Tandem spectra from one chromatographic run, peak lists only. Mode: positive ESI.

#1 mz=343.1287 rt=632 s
mz = np.array([104.9890,209.1093,221.0347,223.0192,325.0362])
rel_int = np.array([0.37,0.03,0.22,1.00,0.08])

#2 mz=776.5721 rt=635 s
mz = np.array([513.3210,555.2896,591.5089,592.1663,606.3905,647.6420,690.9766,691.6880,718.3827,732.3075,733.7404,741.5698,759.3641,768.0232])
rel_int = np.array([0.05,0.06,1.00,0.15,0.05,0.07,0.08,0.07,0.09,0.07,0.07,0.08,0.28,0.11])

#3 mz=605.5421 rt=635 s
mz = np.array([93.0687,95.0843,97.0999,107.0841,109.0997,111.1153,121.0995,123.1150,135.1148,137.1306,149.1303,247.2386,265.2484,605.5416])
rel_int = np.array([0.16,1.00,0.48,0.17,0.62,0.25,0.41,0.22,0.38,0.09,0.18,0.09,0.12,0.21])

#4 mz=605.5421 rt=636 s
mz = np.array([265.3273,267.3163,383.2339,416.9373,420.9987,459.1374,545.2242,546.1699,547.4997,559.6438,560.6266,561.6862,587.2989,588.3680])
rel_int = np.array([0.61,0.25,0.12,0.28,0.12,0.12,0.12,0.15,0.15,0.15,0.13,0.19,1.00,0.69])

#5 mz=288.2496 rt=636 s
mz = np.array([106.0848,178.0681,227.1970,270.2388,288.2493])
rel_int = np.array([1.00,0.09,0.33,0.04,0.55])

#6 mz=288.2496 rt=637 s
mz = np.array([106.0766,191.0926,227.2812,270.2040,271.2261])
rel_int = np.array([1.00,0.05,0.42,0.18,0.15])

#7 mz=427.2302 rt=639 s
mz = np.array([111.0832,129.0681,269.1446,287.2610,305.0135,367.1102,409.2449,410.3003])
rel_int = np.array([0.03,0.14,1.00,0.26,0.04,0.04,0.15,0.05])

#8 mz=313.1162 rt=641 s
mz = np.array([83.0461,174.9404,193.0755,205.1109,227.0450,253.1756,257.0205,267.2879,271.1631,283.0873,295.2235,296.1724])
rel_int = np.array([0.23,0.17,0.08,0.09,0.07,0.08,1.00,0.05,0.04,0.04,0.12,0.03])

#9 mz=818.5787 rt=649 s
mz = np.array([632.0049,633.5568,702.5382,713.5770,720.7086,731.6516,771.7163,783.4945,800.3857,801.4919])
rel_int = np.array([0.03,1.00,0.03,0.03,0.05,0.15,0.04,0.05,0.11,0.27])

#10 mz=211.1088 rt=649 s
mz = np.array([91.0531,105.0685,193.0982,211.1085])
rel_int = np.array([1.00,0.10,0.06,0.21])

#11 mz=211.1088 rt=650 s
mz = np.array([105.0856,109.0456,123.1072,132.9417,137.1528,151.0965,165.0520,168.9093,175.0936,193.0497,194.1962])
rel_int = np.array([0.17,0.07,0.08,0.25,0.05,0.07,0.16,0.06,0.15,1.00,0.07])

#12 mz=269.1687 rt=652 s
mz = np.array([95.0843,109.0997,123.1153,179.0328,181.0308,191.0212,211.9095,227.9222,228.9260,229.9203,239.9156,251.1968])
rel_int = np.array([0.05,0.04,0.03,0.04,0.04,0.03,0.07,0.04,0.04,1.00,0.27,0.06])

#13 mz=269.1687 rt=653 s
mz = np.array([205.1707,209.2081,215.2053,223.2386,233.2096,251.2032])
rel_int = np.array([0.04,0.06,0.04,0.11,0.14,1.00])

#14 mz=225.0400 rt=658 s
mz = np.array([95.0844,105.0321,109.0996,123.1152,147.0419,165.0523,166.9547,179.1771,197.0928,207.1709,209.0256,211.0046])
rel_int = np.array([0.05,1.00,0.05,0.04,0.12,0.08,0.14,0.05,0.08,0.10,0.10,0.07])

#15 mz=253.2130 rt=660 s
mz = np.array([111.1306,141.1219,151.1378,161.1824,165.1539,193.0972,195.0844,197.1219,207.2199,211.1025,217.2068,225.2144,235.1765])
rel_int = np.array([0.04,0.03,0.06,0.03,0.04,0.11,0.20,0.04,0.19,0.12,0.28,0.04,1.00])

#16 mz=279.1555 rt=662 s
mz = np.array([139.0338,149.0283,165.0707,167.0243,181.1660,205.0518,218.9682,221.1314,223.0624,233.1424,243.1979,251.0312,261.1680,262.1757])
rel_int = np.array([0.04,0.20,0.04,0.06,0.05,1.00,0.09,0.09,0.11,0.10,0.23,0.10,0.89,0.15])

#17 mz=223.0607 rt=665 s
mz = np.array([105.0322,117.0683,145.0626,164.9557,205.0980,207.0293,209.0086,223.0604])
rel_int = np.array([0.68,0.03,0.09,0.05,0.04,0.42,0.24,1.00])

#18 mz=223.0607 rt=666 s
mz = np.array([105.0173,177.0495,205.1989,207.0214])
rel_int = np.array([0.05,0.14,0.13,1.00])

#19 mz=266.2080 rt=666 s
mz = np.array([100.1109,105.0323,106.0356,138.1259,166.1205,184.1304,223.9751,224.9758,248.1975,266.2078])
rel_int = np.array([0.02,0.07,0.04,0.07,0.05,0.02,0.25,0.62,0.07,1.00])

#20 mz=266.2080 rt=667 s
mz = np.array([85.0985,105.1140,106.1048,121.0685,167.1529,206.2062,208.1834,209.2014,211.1131,223.1384,224.0856,248.2149,249.1136,257.0592])
rel_int = np.array([0.14,0.15,0.07,0.06,0.29,0.11,0.13,0.07,0.14,0.08,0.42,1.00,0.17,0.06])

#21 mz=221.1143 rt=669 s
mz = np.array([105.0993,111.1369,117.0221,128.8895,137.1382,143.1382,151.1769,165.0360,175.1258,179.0595,180.0215,193.2419,203.1646])
rel_int = np.array([0.09,0.15,0.16,0.08,0.06,0.20,0.08,0.40,0.05,0.09,0.13,0.05,1.00])

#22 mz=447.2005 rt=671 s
mz = np.array([165.0288,241.0591,297.1210,353.1829,391.1382,447.2000])
rel_int = np.array([0.09,0.03,0.07,0.48,0.24,1.00])

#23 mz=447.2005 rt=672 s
mz = np.array([289.1977,353.1595,391.0901,429.1618,431.1627])
rel_int = np.array([0.04,0.65,1.00,0.04,0.03])

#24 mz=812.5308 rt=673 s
mz = np.array([207.9339,528.3351,605.5953,627.5948,645.6803,714.6522,725.6588])
rel_int = np.array([0.85,0.03,1.00,0.55,0.07,0.42,0.72])

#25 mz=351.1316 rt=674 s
mz = np.array([215.1384,223.0921,230.9721,252.1099,277.2184,291.1577,295.0855,305.2822,307.1123,309.1328,315.2199,321.6996,328.3590,333.1467])
rel_int = np.array([0.09,0.20,0.08,0.09,0.12,0.12,0.09,1.00,0.30,0.11,0.23,0.10,0.11,0.92])

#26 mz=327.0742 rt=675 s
mz = np.array([105.0357,133.1711,174.9877,207.1626,223.1627,235.2912,249.2264,250.9769,253.1776,267.0926,269.1707,291.2282,309.1115,310.2522])
rel_int = np.array([0.08,0.06,0.08,0.60,0.24,0.09,0.05,1.00,0.17,0.09,0.05,0.05,0.41,0.07])

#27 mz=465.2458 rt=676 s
mz = np.array([111.1504,117.0086,124.9370,147.0189,175.0128,181.0233,213.0494,275.0644,321.0248,331.1257,369.1774,377.0853,387.1870,433.1464])
rel_int = np.array([0.05,0.18,0.05,0.11,0.08,0.15,0.06,0.07,0.12,1.00,0.10,0.37,0.20,0.43])

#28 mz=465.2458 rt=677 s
mz = np.array([213.1029,259.0824,293.2980,387.1874,393.6952,405.0875,409.1548,422.0545,423.2274,424.2069,433.1711,447.1042,448.2350,456.8850])
rel_int = np.array([0.06,0.07,0.07,0.53,0.05,0.12,0.57,0.07,0.08,0.07,1.00,0.35,0.30,0.11])

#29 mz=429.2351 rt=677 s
mz = np.array([98.9829,149.0425,208.9500,318.9177,341.0137,359.0235,361.9565,370.9582,371.9530])
rel_int = np.array([1.00,0.04,0.53,0.09,0.08,0.11,0.03,0.07,0.04])

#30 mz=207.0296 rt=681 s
mz = np.array([91.0531,129.0682,164.9279,178.0753,179.0831,207.0297])
rel_int = np.array([0.21,1.00,0.04,0.07,0.09,0.32])

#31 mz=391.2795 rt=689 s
mz = np.array([71.0668,113.0555,148.9654,166.9434,261.0167,279.0820,373.2644])
rel_int = np.array([0.08,0.32,0.84,0.16,0.25,1.00,0.07])

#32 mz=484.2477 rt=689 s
mz = np.array([99.0792,153.0889,155.1046,225.1089,395.2011])
rel_int = np.array([0.03,0.04,0.08,1.00,0.24])

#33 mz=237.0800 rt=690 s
mz = np.array([116.9665,134.9767,195.0332,227.9219,237.0795])
rel_int = np.array([0.84,0.11,1.00,0.04,0.05])

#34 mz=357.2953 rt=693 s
mz = np.array([91.0530,105.0321,115.0375,209.9107,227.9220,237.9169,267.9637,271.1320,276.8120,286.8063,287.0027,316.8536,317.8597,326.8486])
rel_int = np.array([0.07,0.17,0.21,0.07,0.64,0.17,0.23,0.04,0.12,0.08,0.05,1.00,0.06,0.23])

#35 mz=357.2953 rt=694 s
mz = np.array([113.1465,114.9984,133.0390,227.1665,234.9933,245.0970,297.0609,301.1943,311.1892,313.0378,321.2187,339.2130,340.1867,341.0743])
rel_int = np.array([0.10,0.38,0.15,0.13,0.13,1.00,0.15,0.08,0.09,0.08,0.10,0.42,0.07,0.25])

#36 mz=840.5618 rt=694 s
mz = np.array([110.0200,120.9645,121.0632,133.0840,207.9950,233.1871,260.0707,277.2118,497.2380,633.5727,655.5561,815.7589])
rel_int = np.array([0.05,0.19,0.05,0.12,1.00,0.12,0.03,0.13,0.03,0.25,0.15,0.03])

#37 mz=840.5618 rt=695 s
mz = np.array([208.1908,233.2333,309.2252,515.4336,560.0261,633.7112,655.6256,711.5123,735.4509,742.6785,753.5698,796.4811,821.9451,823.5455])
rel_int = np.array([0.13,0.04,0.04,0.04,0.04,0.20,1.00,0.05,0.05,0.13,0.29,0.04,0.08,1.00])

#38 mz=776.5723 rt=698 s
mz = np.array([577.6984,591.6998,592.3046,679.0461,679.8612,691.1615,759.5027,767.2406])
rel_int = np.array([0.04,1.00,0.05,0.04,0.03,0.06,0.16,0.05])

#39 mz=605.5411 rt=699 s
mz = np.array([95.0843,97.0999,107.0841,109.0998,111.1154,121.0995,123.1152,135.1149,137.1304,149.1302,247.2383,265.2489,267.2647,605.5414])
rel_int = np.array([0.38,0.20,0.06,0.31,0.12,0.18,0.17,0.18,0.07,0.08,0.09,0.20,0.07,1.00])

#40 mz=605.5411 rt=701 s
mz = np.array([265.2926,267.3163,321.3595,462.4370,520.1127,521.1766,541.1290,542.1741,545.3323,547.3665,570.3925,586.8450,587.5856,588.4728])
rel_int = np.array([1.00,0.24,0.17,0.18,0.52,0.20,0.29,0.29,0.66,0.42,0.17,0.19,0.66,0.71])

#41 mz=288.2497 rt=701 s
mz = np.array([106.0849,178.0682,227.1971,270.2390,288.2484])
rel_int = np.array([1.00,0.10,0.44,0.05,0.09])

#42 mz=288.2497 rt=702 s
mz = np.array([106.0447,178.0517,226.1823,227.1976,270.2030,271.1818])
rel_int = np.array([1.00,0.04,0.05,0.29,0.20,0.10])

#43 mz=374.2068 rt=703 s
mz = np.array([254.2672,255.0800,283.2057,304.2289,315.9676,321.0754,329.1360,331.1747,332.0578,339.2453,347.0658,356.3454,357.3062,358.2765])
rel_int = np.array([0.04,0.06,0.04,0.04,0.04,0.05,1.00,0.04,0.04,0.04,0.03,0.29,0.22,0.05])

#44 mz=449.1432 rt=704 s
mz = np.array([147.1145,163.0130,189.1613,260.9886,337.0189,393.0808,409.7816,449.1424])
rel_int = np.array([0.11,0.03,0.03,0.74,0.40,0.82,0.06,1.00])

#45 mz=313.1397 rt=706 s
mz = np.array([91.0531,105.0322,107.0478,111.0427,117.0684,129.0529,149.0211,183.0989,193.0982,202.9190,207.1138,255.8856,283.0269,295.1458])
rel_int = np.array([1.00,0.62,0.28,0.39,0.20,0.35,0.64,0.33,0.38,0.14,0.19,0.56,0.19,0.20])

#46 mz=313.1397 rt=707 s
mz = np.array([91.0945,129.0552,149.0205,183.1119,193.0329,201.0667,205.0462,207.1023,235.1544,239.0485,253.1260,257.0838,267.2248,295.2333])
rel_int = np.array([0.14,0.07,0.12,0.07,0.07,0.10,1.00,0.13,0.07,0.25,0.12,0.06,0.05,0.34])

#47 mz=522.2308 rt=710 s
mz = np.array([337.3430,342.9944,347.0108,449.0833,459.1490,462.2637,464.0120,466.2069,478.1143,487.4939,495.0287,504.0618,505.1882,513.7968])
rel_int = np.array([0.07,0.06,0.05,1.00,0.03,0.04,0.09,0.12,0.05,0.04,0.05,0.17,0.79,0.04])

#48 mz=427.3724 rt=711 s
mz = np.array([101.0585,104.1060,105.0324,111.0426,129.0528,147.0629,269.2072,318.8464,400.9719])
rel_int = np.array([0.50,0.04,0.04,1.00,0.67,0.06,0.06,0.04,0.03])

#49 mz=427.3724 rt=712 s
mz = np.array([128.9666,141.1339,269.1240,287.2288,409.2227,410.3425,418.9869])
rel_int = np.array([0.12,0.03,1.00,0.30,0.09,0.08,0.04])

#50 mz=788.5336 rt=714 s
mz = np.array([161.1057,184.0398,603.5791,686.2858,690.6879,724.6859,728.3616,742.5912,752.6285,756.2698,770.7313,771.3488,780.0476])
rel_int = np.array([0.04,0.03,1.00,0.04,0.07,0.06,0.04,0.03,0.03,0.03,0.04,0.08,0.04])

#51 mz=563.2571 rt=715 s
mz = np.array([338.8364,400.6767,478.1875,503.0439,505.2346,507.2667,517.4199,519.1221,522.2366,536.3821,544.5745,545.4203,546.4043,554.6689])
rel_int = np.array([0.20,0.20,0.22,0.20,0.21,0.77,0.18,0.41,0.19,0.19,0.40,1.00,0.48,0.46])

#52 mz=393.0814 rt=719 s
mz = np.array([151.0426,280.1420,333.0482,336.9926,375.2346,376.1033])
rel_int = np.array([0.03,0.04,0.03,1.00,0.16,0.03])

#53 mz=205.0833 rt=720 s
mz = np.array([137.0969,144.9122,149.0432,160.8495,164.1020,175.0247,177.1122,187.1378,188.1299,201.1937,202.2340])
rel_int = np.array([0.15,0.10,1.00,0.05,0.62,0.06,0.07,0.42,0.05,0.23,0.39])

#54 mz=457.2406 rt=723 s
mz = np.array([269.0200,270.1944,327.0829,339.1750,359.3847,372.3359,374.1057,397.1119,399.2573,401.1837,413.4817,425.4006,439.0952,440.3338])
rel_int = np.array([0.17,0.14,0.13,0.20,0.13,0.13,0.16,0.36,0.23,0.14,0.25,0.39,1.00,0.73])

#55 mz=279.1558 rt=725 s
mz = np.array([95.0843,105.0321,107.0843,109.0997,121.0993,123.1150,131.0839,135.1149,137.0943,149.0212,159.0775,201.0434,219.0535,261.2163])
rel_int = np.array([0.35,0.27,0.15,0.35,0.20,0.21,0.09,0.19,0.10,1.00,0.14,0.44,0.29,0.11])

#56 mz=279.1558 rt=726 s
mz = np.array([148.9185,166.9898,205.0151,219.1478,243.2185,261.1206,262.2446])
rel_int = np.array([0.20,0.04,1.00,0.03,0.06,0.25,0.06])

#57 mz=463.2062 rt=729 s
mz = np.array([165.0289,166.0305,245.2159,280.3466,308.3036,345.7454,353.1878,354.1859,355.1902,392.8981,406.1551,407.1593,417.2666,431.7261])
rel_int = np.array([0.31,0.16,0.16,0.13,0.12,0.14,0.16,1.00,0.61,0.14,0.20,0.24,0.15,0.15])

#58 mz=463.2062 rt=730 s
mz = np.array([317.0028,375.2882,397.2010,401.2747,403.0520,403.9915,406.2132,407.2341,431.2000,444.4662,445.3130,446.2190,447.5070,454.3354])
rel_int = np.array([0.15,0.27,0.10,0.13,0.29,0.11,0.19,0.38,0.35,0.13,1.00,0.72,0.19,0.25])

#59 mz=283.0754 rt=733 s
mz = np.array([133.0433,137.1617,177.0880,181.1640,195.1902,213.1703,223.1660,227.1052,239.1732,241.0601,247.2719,248.1556,265.1671,266.1679])
rel_int = np.array([0.04,0.07,0.04,0.04,0.04,0.05,0.05,0.19,0.06,0.09,0.26,0.06,1.00,0.05])

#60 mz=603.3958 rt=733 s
mz = np.array([93.0683,95.0843,97.0745,97.1000,107.0839,109.0997,121.0994,123.1153,135.1148,137.1298,149.1307,247.2384,263.2335,265.2493])
rel_int = np.array([0.15,1.00,0.21,0.39,0.17,0.66,0.47,0.42,0.43,0.18,0.15,0.12,0.19,0.35])

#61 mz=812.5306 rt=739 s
mz = np.array([207.9230,454.3042,528.3430,605.6206,606.5963,627.5507,645.6851,714.6255,725.5314,726.9729,770.0909,795.2755])
rel_int = np.array([0.72,0.07,0.04,0.88,0.04,0.53,0.08,0.50,1.00,0.04,0.03,0.03])

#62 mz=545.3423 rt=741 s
mz = np.array([193.0253,369.4026,399.4047,478.7803,482.8026,485.1600,487.0698,489.2040,500.1726,502.9413,515.4189,527.3523,528.2432,536.5491])
rel_int = np.array([0.42,0.23,0.28,0.25,0.26,0.41,0.57,0.83,0.28,0.39,0.31,1.00,0.48,0.55])

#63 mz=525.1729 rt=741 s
mz = np.array([147.1148,239.0435,337.0190,413.0492,469.1110,525.1722])
rel_int = np.array([0.07,0.06,0.59,0.34,1.00,0.46])

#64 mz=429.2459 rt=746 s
mz = np.array([98.9830,208.9501,318.9180,341.0133,359.0229,361.9585,370.9578,371.9533])
rel_int = np.array([1.00,0.62,0.12,0.10,0.13,0.04,0.11,0.06])

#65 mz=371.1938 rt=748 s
mz = np.array([175.0128,195.0331,231.0747,259.0692,315.1313])
rel_int = np.array([0.06,0.20,0.06,0.05,1.00])

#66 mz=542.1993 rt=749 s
mz = np.array([91.0379,103.0325,128.9517,129.9641,138.0131,162.0339,203.0728,304.3471,339.1571,349.7845,399.2125,466.2420,469.1096,505.7245])
rel_int = np.array([0.30,0.26,0.26,0.27,0.22,0.34,0.42,0.27,0.24,0.35,0.28,0.22,1.00,0.27])

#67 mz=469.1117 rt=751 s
mz = np.array([129.0677,141.0679,159.0779,169.0736,175.0131,211.0473,221.0322,227.0434,239.0432,257.0530,283.1046,337.0186,413.0492,469.1111])
rel_int = np.array([0.06,0.40,0.24,0.13,0.09,0.06,0.06,0.29,0.52,0.06,0.07,0.08,1.00,0.78])

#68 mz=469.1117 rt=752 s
mz = np.array([213.0672,225.0728,295.3096,357.2607,362.0845,372.8127,406.1368,409.1095,413.0930,414.1483,428.1942,437.7873,450.2658,451.4338])
rel_int = np.array([0.08,0.10,0.08,0.15,0.08,0.08,0.10,0.25,1.00,0.25,0.19,0.10,0.33,0.50])

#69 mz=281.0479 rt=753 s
mz = np.array([91.0529,95.0845,104.9910,105.0322,109.0997,123.1155,147.1154,203.0812,245.2236,263.1064,263.1428,263.1954,263.2324,281.0482])
rel_int = np.array([0.01,0.02,0.04,0.02,0.02,0.03,0.01,0.02,0.01,0.02,0.02,0.02,0.03,1.00])

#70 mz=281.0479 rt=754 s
mz = np.array([127.0890,155.1052,183.2018,197.1436,199.1174,205.1482,221.1910,223.2285,225.1159,239.1228,245.2622,249.1419,253.0568,263.2685])
rel_int = np.array([0.04,0.09,0.04,0.10,0.04,0.05,0.16,0.09,0.06,0.07,0.22,0.11,0.04,1.00])

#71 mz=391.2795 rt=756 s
mz = np.array([71.1053,113.0584,148.9896,167.0272,261.0788,279.1121,373.2607])
rel_int = np.array([0.06,0.26,0.76,0.11,0.24,1.00,0.10])

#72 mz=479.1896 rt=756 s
mz = np.array([117.0084,147.0785,147.1150,149.0341,179.0443,181.0235,193.0598,245.0903,369.1775,391.1026,423.1265,447.1630,479.1884])
rel_int = np.array([0.04,0.03,0.03,0.06,0.08,0.39,0.05,0.06,1.00,0.04,0.05,0.20,0.13])

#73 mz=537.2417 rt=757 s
mz = np.array([147.0784,149.0427,167.0534,219.1708,281.0467,282.0477,299.0578,300.0584,345.9718,360.0221,369.1775,399.3030,415.0341,416.0309])
rel_int = np.array([0.22,0.78,0.13,0.20,0.69,0.76,0.82,0.85,0.27,0.19,1.00,0.40,0.20,0.70])

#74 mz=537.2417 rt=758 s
mz = np.array([219.1614,280.9823,281.9529,313.2462,369.2876,474.3382,477.1832,479.1764,504.0883,519.0928,520.1452,521.0832])
rel_int = np.array([0.04,0.11,0.14,0.04,0.04,0.04,0.06,1.00,0.34,0.17,0.95,0.06])

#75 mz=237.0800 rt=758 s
mz = np.array([116.9665,134.9768,195.0333,237.0801])
rel_int = np.array([0.83,0.11,1.00,0.06])

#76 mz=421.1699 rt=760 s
mz = np.array([109.0997,123.1160,146.9797,155.0078,167.8601,188.1709,203.0394,220.0475,221.0517,283.3232,304.2751,321.1389,345.2832,421.1693])
rel_int = np.array([0.02,0.02,0.27,0.07,0.02,0.02,0.04,0.02,0.10,0.02,0.01,0.26,0.02,1.00])

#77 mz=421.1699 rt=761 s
mz = np.array([154.9916,267.2502,276.3091,291.1074,321.1258,342.8548,359.2824,360.3975,361.2008,365.2303,376.1890,389.3095,403.1194,404.2249])
rel_int = np.array([0.31,0.16,0.16,0.10,0.44,0.18,0.10,0.13,0.41,0.15,0.16,0.08,1.00,0.61])

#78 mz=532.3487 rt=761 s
mz = np.array([121.0631,133.0841,165.0884,233.1862,277.2123,319.1037,375.1664,403.2251,431.2278,487.2892,532.3459])
rel_int = np.array([0.03,0.10,0.06,0.04,0.10,0.04,1.00,0.04,0.86,0.34,0.05])

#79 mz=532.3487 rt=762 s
mz = np.array([431.2457,487.3238,515.3762])
rel_int = np.array([0.24,1.00,0.36])

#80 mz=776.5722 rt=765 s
mz = np.array([373.1765,405.1603,457.5045,494.2763,591.5839,622.2703,692.3781,718.2184,720.9502,740.5341,741.4482,754.4473,758.5516,759.3588])
rel_int = np.array([0.05,0.05,0.06,0.04,1.00,0.04,0.04,0.06,0.04,0.07,0.04,0.04,0.21,0.16])

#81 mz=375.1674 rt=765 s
mz = np.array([263.0435,319.1052,375.1672])
rel_int = np.array([0.48,1.00,0.58])

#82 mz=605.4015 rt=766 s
mz = np.array([95.0843,97.1000,109.0997,111.1153,121.0996,123.1153,135.1149,137.1304,149.1302,151.1459,165.1615,247.2385,265.2487,267.2645])
rel_int = np.array([1.00,0.62,0.81,0.42,0.47,0.44,0.45,0.26,0.25,0.13,0.11,0.29,0.92,0.42])

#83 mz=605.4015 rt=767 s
mz = np.array([265.2544,504.3470,545.1928,546.4821,547.3605,588.5083])
rel_int = np.array([0.05,0.03,0.05,0.22,1.00,0.04])

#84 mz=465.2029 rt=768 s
mz = np.array([114.0718,117.0084,147.0180,174.9985,175.0129,181.0228,213.0504,314.1046,331.1257,374.3525,377.0857,378.7437,387.1862,433.1479])
rel_int = np.array([0.06,0.18,0.10,0.08,0.08,0.13,0.08,0.07,1.00,0.08,0.33,0.07,0.16,0.36])

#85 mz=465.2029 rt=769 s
mz = np.array([259.1182,375.3849,377.1596,387.2230,391.3157,405.2050,409.1592,421.2590,424.0684,429.1599,433.1917,440.1667,447.3444,448.2083])
rel_int = np.array([0.08,0.11,0.10,0.55,0.15,0.24,0.20,0.08,0.14,0.08,1.00,0.12,0.54,0.37])

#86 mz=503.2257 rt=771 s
mz = np.array([217.0956,297.1204,353.1825,371.1929,447.1628,503.2242])
rel_int = np.array([0.17,0.01,0.06,0.01,0.24,1.00])

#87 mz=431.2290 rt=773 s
mz = np.array([98.9829,208.9501,210.9469,318.9175,319.1047,320.9145,375.1669])
rel_int = np.array([1.00,0.41,0.20,0.04,0.04,0.09,0.16])

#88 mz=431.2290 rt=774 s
mz = np.array([208.9175,318.8764,320.8878,375.1447,413.1725])
rel_int = np.array([0.05,0.31,0.58,1.00,0.03])

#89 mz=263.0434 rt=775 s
mz = np.array([127.1550,135.0809,137.0780,149.1821,151.1097,167.1325,189.1924,192.9641,203.1494,217.2621,219.0770,221.0979,227.2541,245.2591])
rel_int = np.array([0.05,0.05,0.11,0.06,0.06,0.06,0.05,0.06,0.08,0.11,0.06,0.10,0.06,1.00])

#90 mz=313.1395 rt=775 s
mz = np.array([91.0530,95.0844,101.0581,105.0321,109.0995,111.0425,129.0530,149.0210,183.0985,193.0982,201.0442,255.8856,267.0789,283.0263])
rel_int = np.array([1.00,0.12,0.09,0.53,0.11,0.44,0.31,0.61,0.29,0.35,0.17,0.18,0.20,0.28])

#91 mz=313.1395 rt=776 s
mz = np.array([91.0712,129.0822,148.9993,183.1619,201.0589,205.0521,213.0473,235.1181,239.0456,257.1082,267.1874,271.1151,281.0829,295.1520])
rel_int = np.array([0.15,0.05,0.21,0.05,0.07,1.00,0.05,0.10,0.29,0.07,0.16,0.05,0.07,0.31])

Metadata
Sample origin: Homo sapiens
MS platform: LTQ Orbitrap Velos
Preparation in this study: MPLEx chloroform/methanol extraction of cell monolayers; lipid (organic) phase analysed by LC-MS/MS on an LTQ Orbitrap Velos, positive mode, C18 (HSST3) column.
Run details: method: lipidomics LC-MS/MS, positive mode, C18 column, LTQ Orbitrap Velos; extract: MPLEx chloroform/methanol, organic phase (lipids); strain: Calu-3; treatment: pandemic H1N1 influenza virus (Cal04); material: cultured lung cells, lipid extract; time: 12 h
Project: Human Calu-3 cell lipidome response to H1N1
